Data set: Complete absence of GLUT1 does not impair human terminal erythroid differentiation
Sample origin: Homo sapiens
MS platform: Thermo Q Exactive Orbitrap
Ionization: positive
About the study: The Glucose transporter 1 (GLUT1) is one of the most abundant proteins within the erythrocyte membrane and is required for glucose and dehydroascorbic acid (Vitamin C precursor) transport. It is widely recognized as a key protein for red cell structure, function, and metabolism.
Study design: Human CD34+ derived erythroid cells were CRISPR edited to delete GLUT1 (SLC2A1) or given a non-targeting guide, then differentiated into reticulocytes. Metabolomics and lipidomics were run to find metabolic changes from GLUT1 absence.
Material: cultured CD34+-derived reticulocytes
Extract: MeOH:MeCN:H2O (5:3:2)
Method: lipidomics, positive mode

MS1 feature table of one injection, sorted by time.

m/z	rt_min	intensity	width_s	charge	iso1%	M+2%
290.1596	0.13	8.1e3	7	-	-	-
202.0004	0.15	1.3e4	7	-	-	-
223.0969	0.15	9.8e3	6	-	-	-
221.0872	0.15	8.7e3	6	-	-	-
218.9842	0.15	8.3e3	6	-	-	-
190.1438	0.16	9.3e3	6	-	-	-
1044.2023	0.16	8.3e3	7	-	-	-
360.9582	0.34	1.5e5	18	-	-	-
217.1428	0.36	1.6e5	6	-	-	-
551.9684	0.36	1.5e5	5	-	-	-
243.1828	0.36	1.3e5	4	-	-	-
352.2226	0.36	1.0e5	6	-	-	-
450.0179	0.36	1.0e5	6	-	-	-
281.9519	0.36	9.5e4	38	-	-	-
252.9719	0.36	8.9e4	5	-	-	-
397.1409	0.38	1.4e5	13	-	-	-
439.1878	0.38	1.1e5	13	-	-	-
355.1492	0.38	9.3e4	4	-	-	-
613.1591	0.38	7.6e4	13	-	-	-
175.1189	0.38	6.6e4	10	-	-	-
148.0604	0.38	6.2e4	12	-	-	-
423.2138	0.38	5.1e4	29	-	-	-
428.0366	0.40	1.6e5	21	-	-	-
166.0863	0.40	1.2e5	5	-	-	-
289.9803	0.40	1.1e5	16	-	-	-
299.1572	0.40	9.5e4	13	-	-	-
304.0662	0.40	8.0e4	16	-	-	-
441.2244	0.40	6.7e4	14	-	-	-
211.1414	0.40	6.0e4	8	-	-	-
168.9896	0.40	5.8e4	22	-	-	-
222.0051	0.40	5.8e4	51	-	-	-
272.0176	0.40	5.7e4	12	-	-	-
170.0942	0.40	5.3e4	29	-	-	-
381.1672	0.40	4.1e4	13	-	-	-
442.9611	0.40	3.9e4	21	-	-	-
261.1093	0.43	1.3e5	4	-	-	-
140.0682	0.43	1.2e5	13	-	-	-
317.1721	0.43	5.8e4	9	-	-	-
499.2457	0.43	5.1e4	17	-	-	-
291.9756	0.43	4.7e4	10	-	-	-
